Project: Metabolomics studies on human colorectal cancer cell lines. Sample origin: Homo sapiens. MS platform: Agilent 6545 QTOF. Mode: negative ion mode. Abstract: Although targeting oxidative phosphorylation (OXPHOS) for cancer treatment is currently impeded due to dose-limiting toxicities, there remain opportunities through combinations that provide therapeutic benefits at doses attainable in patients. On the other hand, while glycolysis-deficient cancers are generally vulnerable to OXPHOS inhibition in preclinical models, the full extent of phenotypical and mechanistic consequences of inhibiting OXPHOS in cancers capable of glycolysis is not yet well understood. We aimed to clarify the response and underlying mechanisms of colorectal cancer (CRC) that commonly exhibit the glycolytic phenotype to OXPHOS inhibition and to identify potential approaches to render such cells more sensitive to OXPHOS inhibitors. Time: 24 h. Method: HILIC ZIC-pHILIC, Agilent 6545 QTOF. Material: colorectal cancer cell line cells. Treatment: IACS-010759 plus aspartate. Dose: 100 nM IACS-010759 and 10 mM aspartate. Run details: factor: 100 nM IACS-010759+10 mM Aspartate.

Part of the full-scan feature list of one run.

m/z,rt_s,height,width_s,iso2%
197.154,218,1.2e4,17,-
241.144,218,3.8e4,15,-
417.094,219,1.1e4,14,-
244.137,219,9.9e3,17,-
241.162,220,1.9e4,16,-
269.139,221,5.0e4,18,-
269.159,221,2.7e4,18,-
229.180,221,1.4e4,20,-
323.171,222,1.5e4,32,-
265.175,222,1.3e4,20,-
716.551,222,1.6e4,5,-
253.144,226,1.7e4,23,-
157.123,229,4.5e4,16,-
473.306,229,2.6e4,16,-
157.138,229,2.4e4,15,-
473.422,229,1.1e4,3,-
313.186,232,1.3e4,31,-
313.165,233,2.8e4,28,-
417.095,233,1.2e4,6,-
211.097,241,3.6e4,28,-
211.115,241,1.8e4,31,-
478.292,243,1.0e4,39,-
239.139,243,9.9e3,66,-
237.143,246,1.1e4,68,-
242.175,247,1.0e5,23,-
242.193,247,5.1e4,21,-
311.167,247,1.7e4,22,-
239.142,248,8.8e3,3,-
243.179,249,1.5e4,24,-
359.170,256,1.9e4,18,-
359.193,256,9.9e3,18,-
239.140,258,1.2e4,28,-
981.995,259,8.2e5,710,-
806.988,259,1.6e4,1599,-
228.178,260,1.3e4,16,-
228.160,260,2.5e4,15,-
235.189,261,5.2e4,15,-
297.192,262,4.2e5,15,3
235.170,262,9.9e4,15,-
240.100,262,2.0e4,15,-
297.170,262,1.1e6,14,2
341.160,262,2.5e5,14,4
341.180,262,1.3e5,14,-
240.119,263,1.1e4,15,-
155.071,268,1.3e4,9,-
214.145,271,2.1e4,7,-
214.162,271,1.0e4,7,-
236.093,272,1.3e4,5,-
237.124,272,5.8e4,14,-
237.143,272,3.0e4,14,-
202.108,272,2.6e4,4,-
202.126,272,1.3e4,5,-
61.989,273,1.9e4,139,-
119.036,287,1.5e5,1597,-
119.050,287,7.7e4,1597,-
417.096,287,1.0e4,6,-
120.901,288,4.6e4,109,-
116.921,289,7.2e4,110,-
116.907,291,1.3e5,111,-
118.904,291,1.3e5,111,-
120.914,291,2.3e4,108,-
118.918,292,6.7e4,110,-
120.040,303,1.1e4,816,-
417.096,321,1.2e4,12,-
196.028,324,2.0e4,5,-
196.044,324,9.6e3,5,-
417.095,333,1.3e4,7,-
252.015,356,1.3e4,72,-
435.084,360,1.8e4,110,-
255.087,374,1.3e4,76,-
283.264,402,1.4e4,66,-
997.013,402,9.8e3,69,-
135.971,405,1.0e4,42,-
255.232,406,1.1e4,60,-
417.095,407,1.4e4,4,-
996.010,409,4.3e4,68,-
417.095,413,1.4e4,8,-
311.168,425,1.6e4,68,-
248.974,426,1.1e7,707,-
1169.974,426,6.7e4,78,-
325.184,427,1.5e4,76,-
198.954,427,9.3e3,12,-
249.995,428,1.6e5,414,-
1170.976,428,1.6e4,80,-
471.941,428,1.4e4,47,-
337.905,429,9.2e4,14,45
560.875,429,5.4e4,14,42
337.925,429,4.5e4,14,-
339.926,429,2.1e4,12,-
237.124,430,1.3e5,4,-
353.071,430,8.8e4,5,-
237.143,430,6.9e4,4,-
297.171,431,1.8e5,4,3
353.049,431,1.7e5,5,6
297.191,431,9.4e4,4,-
121.030,431,7.1e4,3,-
341.160,431,6.2e4,4,5
121.043,431,4.0e4,3,-
341.181,431,2.9e4,4,-
235.170,431,2.0e4,4,-
